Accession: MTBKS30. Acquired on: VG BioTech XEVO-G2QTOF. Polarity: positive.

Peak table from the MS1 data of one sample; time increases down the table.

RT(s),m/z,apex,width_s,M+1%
207,127.037,1.3e2,18,-
208,227.163,4.4e2,7,-
208,163.109,4.0e2,8,-
208,165.128,3.9e2,6,-
208,211.128,3.3e2,6,-
208,451.152,3.1e2,6,-
208,165.093,2.8e2,6,-
208,427.166,2.5e2,8,-
208,193.122,2.2e2,5,-
208,141.961,1.6e2,12,-
208,147.934,1.2e2,13,-
209,123.079,4.9e2,5,-
209,431.239,2.5e2,7,-
209,137.094,2.4e2,6,-
209,370.144,2.0e2,6,-
209,822.301,1.4e2,8,-
209,145.101,1.3e2,7,-
211,145.049,2.3e2,5,-
211,207.103,1.7e2,6,-
211,184.986,1.5e2,10,-
211,484.197,1.3e2,8,-
212,179.106,2.4e2,5,-
212,171.994,1.8e2,5,-
212,436.120,1.6e2,7,-
212,133.065,1.5e2,8,-
213,459.203,4.2e2,6,-
213,181.088,3.0e2,6,-
213,470.241,1.7e2,6,-
213,542.202,1.2e2,4,-
213,171.991,2.0e2,5,-
214,705.167,2.1e2,4,-
214,160.133,3.5e2,3,-
214,709.196,2.5e2,2,-
214,519.203,2.3e2,3,-
214,219.107,1.7e2,2,-
214,707.195,1.4e2,8,-
215,625.171,2.7e2,2,-
215,227.130,1.9e2,5,-
215,627.159,1.4e2,8,-
215,205.082,2.6e2,5,-
215,519.188,2.1e2,3,-
215,636.244,2.0e2,3,-
215,463.161,1.9e2,5,-
215,183.103,2.0e2,4,-
215,165.091,1.6e2,4,-
215,625.189,1.5e2,4,-
215,357.140,1.4e2,5,-
215,603.212,1.3e2,4,-
216,181.051,1.9e2,2,-
216,169.123,1.6e2,2,-
216,549.255,1.5e2,2,-
216,470.226,1.4e2,5,-
216,183.138,3.0e2,6,-
216,167.105,1.6e2,11,-
217,225.146,2.6e2,5,-
217,504.258,2.0e2,3,-
217,109.103,1.3e2,5,-
217,725.251,4.4e2,2,-
217,182.984,2.8e2,11,-
217,409.126,2.4e2,5,-
217,418.166,2.2e2,2,-
217,209.154,1.9e2,5,-
217,232.095,1.5e2,4,-
217,153.130,1.3e2,6,-
217,128.950,2.2e2,3,-
217,409.117,1.4e2,6,-
218,186.956,3.6e2,12,-
218,191.144,2.7e2,4,-
218,155.105,2.6e2,6,-
218,133.101,1.6e2,8,-
218,541.203,1.3e2,3,-
218,224.165,4.6e2,5,-
218,141.093,1.5e2,3,-
218,265.148,1.4e2,4,-
220,112.018,2.2e2,6,-
220,181.088,3.4e2,4,-
220,622.270,3.2e2,4,63
220,611.180,2.0e2,4,-
220,113.966,1.4e2,4,-
220,649.205,1.3e2,4,-
220,449.104,2.7e2,4,-
220,373.069,2.2e2,5,-
220,450.110,1.6e2,2,-
221,111.018,3.3e2,7,-
221,625.286,2.4e2,12,-
221,164.040,2.1e2,6,-
221,128.952,1.6e2,2,-
222,625.159,4.8e2,4,-
222,694.222,3.3e2,1,-
222,293.098,2.8e2,4,-
222,147.078,2.5e2,3,-
222,225.153,2.0e2,4,-
222,667.190,1.5e2,4,-
222,652.241,2.4e2,2,-
223,666.242,3.5e2,2,-
223,455.134,2.2e2,4,-
223,682.221,1.4e2,2,-
223,425.157,4.2e2,3,-
223,666.209,3.9e2,3,-
223,111.020,3.6e2,12,-
223,432.263,2.7e2,5,-
223,434.194,2.6e2,3,-
223,561.171,1.8e2,3,-
224,665.203,5.0e2,6,-
224,538.212,4.5e2,4,-
224,375.148,4.1e2,3,-
224,141.961,2.0e2,4,-
224,128.948,1.9e2,4,-
224,627.173,1.6e2,4,-
224,387.198,4.4e2,7,-
224,189.128,3.4e2,4,-
224,515.231,3.0e2,3,-
224,169.977,2.8e2,5,-
224,375.162,2.7e2,3,-
224,357.147,2.6e2,3,-
224,182.985,2.5e2,4,-
224,181.122,1.9e2,3,-
224,725.249,1.5e2,4,-
224,227.164,1.4e2,3,-
224,223.136,4.5e2,4,-
224,250.131,1.9e2,6,-
224,709.196,1.5e2,2,-
225,630.200,3.7e2,2,-
225,154.990,2.4e2,10,-
225,688.271,1.8e2,1,-
225,199.985,1.7e2,5,-
225,195.064,1.5e2,6,-
225,195.141,2.2e2,3,-
225,622.261,1.5e2,4,-
225,181.087,1.5e2,5,-
225,373.077,1.3e2,4,-
226,130.966,4.6e2,19,-
226,637.244,3.1e2,4,-
226,549.262,2.6e2,3,-
226,209.119,2.3e2,6,-
226,197.116,2.0e2,2,-
226,619.213,1.5e2,5,-
226,618.240,4.0e2,7,-
226,128.952,2.2e2,7,-
226,668.249,1.6e2,6,-
227,137.095,4.1e2,7,-
227,355.104,3.0e2,8,-
227,448.101,2.9e2,4,-
227,89.507,1.5e2,10,-
227,195.100,2.1e2,5,-
227,694.231,1.5e2,6,-
227,705.170,1.3e2,6,-
227,638.240,1.2e2,8,-
230,339.112,3.3e2,6,-
230,301.625,3.4e2,4,-
230,602.232,2.3e2,5,-
230,429.199,1.4e2,6,-
230,986.296,1.4e2,4,-
231,666.222,4.5e2,3,-
231,855.333,3.5e2,6,-
231,227.616,1.8e2,4,-
231,645.184,1.6e2,6,-
231,153.093,1.2e2,11,-
232,171.993,2.4e2,15,-
232,186.961,2.1e2,8,-
232,112.017,1.5e2,14,-
232,425.173,1.5e2,9,-
233,572.281,2.7e2,4,-
234,779.270,1.8e2,9,-
235,632.216,4.4e2,10,60
235,465.102,3.6e2,4,-
235,625.286,2.8e2,4,-
235,652.194,1.6e2,9,-
237,768.327,4.7e2,8,-
237,579.195,1.9e2,4,-
237,147.074,1.6e2,14,-
237,143.036,1.5e2,9,-
238,210.157,4.7e2,10,-
238,130.008,2.1e2,28,-
238,511.200,1.7e2,8,-
238,426.090,1.3e2,12,-
238,435.161,1.7e2,5,-
238,128.947,1.6e2,13,-
238,141.091,1.6e2,10,-
238,207.130,1.5e2,7,-
238,113.964,1.4e2,12,-
238,890.275,1.3e2,6,-
238,606.283,1.3e2,6,-
239,511.108,1.7e2,5,-
239,293.099,1.3e2,8,-
239,315.142,1.2e2,8,-
240,186.956,3.4e2,25,-
240,836.281,2.7e2,4,-
240,252.086,2.7e2,5,-
241,182.987,2.1e2,10,-
241,572.217,2.0e2,4,-
241,163.149,1.6e2,4,-
241,155.107,1.5e2,7,-
241,153.090,1.4e2,11,-
243,595.170,4.5e2,6,-
243,780.257,3.1e2,6,-
243,664.213,2.6e2,7,-
243,665.204,1.3e2,7,-
243,781.281,1.2e2,8,-
245,289.072,2.5e2,6,-
245,227.165,4.3e2,9,-
245,449.066,3.4e2,5,-
246,535.271,4.7e2,3,-
246,373.220,4.2e2,4,-
246,434.275,3.2e2,6,-
247,950.111,1.5e2,4,-
247,182.982,1.4e2,9,-
247,573.207,1.3e2,5,-
249,130.048,2.1e2,8,-
249,620.239,1.8e2,4,-
249,665.218,1.4e2,5,-
250,314.134,2.9e2,6,-
250,175.146,2.2e2,12,-
250,644.177,2.7e2,5,-
250,355.103,1.8e2,6,-
250,141.954,1.7e2,5,-
251,153.127,1.4e2,4,-
251,702.147,1.4e2,7,-
251,130.965,4.4e2,25,-
251,225.150,2.0e2,12,-
251,625.144,1.8e2,5,-
253,207.137,3.9e2,6,-
253,671.156,3.1e2,4,-
253,613.179,2.4e2,6,-
253,143.039,1.7e2,4,-
253,181.122,1.5e2,18,-
253,141.961,1.4e2,7,-
253,506.202,4.9e2,6,-
253,503.253,4.8e2,6,-
253,701.134,3.3e2,6,-
253,682.218,1.4e2,5,-
253,173.132,1.3e2,5,-
253,355.097,1.2e2,4,-
253,221.158,1.2e2,6,-
254,583.209,2.5e2,4,-
254,527.182,2.4e2,8,-
254,195.135,2.1e2,8,-
254,147.075,2.0e2,6,-
255,634.234,5.0e2,6,-
255,625.163,4.7e2,2,-
255,819.223,2.6e2,4,-
255,171.992,1.6e2,11,-
255,435.168,1.3e2,3,-
255,110.020,4.9e2,5,-
255,251.141,3.2e2,3,-
255,509.180,2.8e2,5,-
255,706.199,2.2e2,7,-
255,455.194,2.0e2,6,-
255,113.962,1.6e2,4,-
255,630.207,1.2e2,9,-
256,527.200,2.7e2,6,-
257,632.229,1.9e2,6,-
258,151.111,5.1e2,6,-
258,547.206,1.5e2,5,-
258,580.204,3.0e2,6,-
258,664.199,2.6e2,9,-
258,197.083,2.3e2,2,-
258,611.183,2.1e2,8,-
258,169.978,2.1e2,8,-
258,775.279,1.3e2,8,-
259,130.968,3.4e2,17,-
259,618.230,2.6e2,6,-
259,401.159,2.0e2,7,-
259,207.140,2.0e2,12,-
259,465.186,1.8e2,6,-
261,137.096,4.4e2,9,-
261,668.239,3.3e2,14,-
261,141.093,2.0e2,6,-
261,501.199,1.5e2,13,-
262,563.197,4.1e2,4,-
262,163.039,2.8e2,13,-
262,620.257,2.6e2,7,-
262,177.055,2.3e2,11,-
262,149.128,1.9e2,6,-
262,147.074,1.3e2,6,-
263,450.105,3.8e2,7,-
263,137.092,3.7e2,4,-
263,251.132,2.4e2,5,-
263,163.149,2.0e2,6,-
263,141.088,1.7e2,11,-
263,705.212,2.8e2,4,-
263,579.387,1.4e2,4,-
264,705.236,4.4e2,6,-
264,112.019,2.5e2,7,-
264,591.215,2.4e2,2,-
264,375.233,2.1e2,4,-
264,563.176,1.6e2,7,-
264,141.957,1.3e2,12,-
264,853.293,2.7e2,5,-
264,580.181,2.2e2,3,-
265,595.169,4.2e2,3,-
265,788.194,2.6e2,3,-
265,780.341,2.0e2,3,-
265,592.301,1.7e2,5,-
265,153.128,1.6e2,17,-
266,151.111,2.7e2,4,-
266,181.127,1.3e2,5,-
266,651.231,4.7e2,5,-
266,479.119,4.5e2,5,-
266,111.020,4.5e2,5,-
266,852.260,3.4e2,6,57
266,662.232,2.8e2,6,66
266,593.171,1.8e2,5,-
267,855.325,1.7e2,6,-
267,147.117,1.7e2,13,-
269,822.301,4.7e2,6,29
269,565.208,2.5e2,6,-
270,706.211,3.5e2,6,-
270,186.955,3.2e2,12,-
270,586.242,2.9e2,9,-
270,678.267,2.8e2,8,-
270,607.255,1.4e2,8,-
271,652.249,2.6e2,18,-
271,679.241,1.3e2,8,-
272,625.181,2.3e2,6,-
272,149.131,2.3e2,9,-
272,620.266,2.2e2,10,-
272,182.982,1.9e2,8,-
272,620.239,1.4e2,11,-
273,192.150,5.0e2,8,-
273,173.132,3.0e2,11,-
273,780.257,2.3e2,9,-
273,424.114,2.3e2,12,-
273,528.202,2.2e2,12,-
277,678.232,2.9e2,8,-
277,130.053,1.5e2,11,-
278,608.293,4.1e2,5,-
278,163.036,3.5e2,9,-
279,779.283,2.6e2,8,-
280,491.173,4.9e2,4,-
280,130.007,2.9e2,7,-
280,251.137,2.3e2,13,-
280,576.267,1.4e2,9,-
281,169.976,3.1e2,12,-
281,635.212,2.3e2,5,-
282,765.280,4.3e2,7,-
282,511.201,2.6e2,11,-
282,171.992,1.5e2,11,-
283,646.267,4.4e2,5,-
283,688.205,3.7e2,6,-
285,645.191,4.9e2,6,-
285,627.170,3.9e2,4,-
285,877.956,2.2e2,8,-
285,642.245,1.3e2,22,-
285,692.240,4.9e2,6,43
285,209.150,4.3e2,7,-
285,739.360,3.9e2,7,-
285,609.159,3.4e2,10,-
285,1342.188,2.7e2,3,-
285,593.168,2.6e2,7,-
285,739.333,2.0e2,6,-
285,143.108,1.2e2,11,-
285,731.986,1.2e2,7,-
286,877.568,4.1e2,6,-
286,1290.378,2.4e2,5,59
286,1006.391,2.4e2,4,-
286,731.819,2.0e2,7,-
286,1006.431,1.9e2,3,-
286,177.051,1.9e2,6,-
286,153.126,1.7e2,9,-
286,837.299,1.5e2,10,-
287,565.214,4.2e2,8,-
287,1341.858,3.5e2,4,-
287,1096.955,2.0e2,8,-
287,611.163,2.0e2,7,-
287,607.282,1.8e2,10,-
287,649.281,1.4e2,11,-
288,762.278,4.1e2,6,57
288,182.986,2.3e2,7,-
288,251.140,1.9e2,8,-
288,570.250,1.7e2,11,-
289,780.268,4.3e2,8,45
289,652.198,4.0e2,7,-
289,147.077,1.6e2,23,-
289,570.266,1.3e2,5,-
290,810.341,1.9e2,7,-
290,130.010,1.9e2,12,-
290,143.038,1.7e2,22,-
290,125.097,1.7e2,11,-
292,627.173,5.0e2,6,-
292,693.237,4.4e2,7,-
292,808.329,2.9e2,7,-
292,449.106,2.6e2,6,-
292,169.980,2.6e2,14,-
292,154.990,1.7e2,19,-
292,182.981,1.4e2,12,-
292,592.301,1.3e2,10,-
293,649.146,2.5e2,10,-
294,128.950,2.7e2,14,-
294,634.231,2.3e2,3,-
294,610.182,2.2e2,5,-
295,457.297,4.2e2,3,-
295,779.287,3.5e2,6,-
295,655.168,2.9e2,4,-
295,137.095,1.9e2,5,-
295,546.215,1.6e2,5,-
295,130.048,1.5e2,10,-
296,209.153,4.6e2,8,-
296,133.102,3.6e2,4,-
296,511.180,3.1e2,10,-
